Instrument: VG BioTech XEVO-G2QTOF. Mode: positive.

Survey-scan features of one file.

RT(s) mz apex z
10 143.958 4.7e2 -
14 135.945 5.2e2 -
18 128.950 5.3e2 1
30 182.984 4.6e2 -
33 186.956 7.1e2 -
33 135.945 5.3e2 -
39 130.967 9.4e2 -
39 128.951 5.2e2 -
44 156.013 2.0e3 1
44 241.999 1.2e3 1
44 82.537 4.8e2 -
45 110.008 4.2e4 -
45 223.988 2.0e4 -
45 200.972 1.7e4 -
45 128.019 1.6e4 -
45 151.035 1.4e4 1
45 111.009 7.6e3 -
45 112.006 7.4e3 -
45 182.962 7.2e3 1
45 224.990 6.7e3 -
45 202.971 5.7e3 1
45 201.974 5.2e3 -
45 129.020 3.5e3 -
45 132.997 3.4e3 1
45 114.987 3.2e3 1
45 268.948 2.9e3 -
45 130.017 2.9e3 1
45 86.992 2.4e3 -
45 383.929 2.0e3 -
45 270.945 1.7e3 -
45 218.984 1.5e3 -
45 94.044 8.8e2 -
45 82.013 6.9e2 -
45 265.015 6.5e2 -
45 452.896 6.2e2 -
45 68.981 5.7e2 -
45 227.985 4.3e2 -
46 146.164 4.5e2 -
52 104.106 6.7e3 -
53 130.049 1.9e4 1
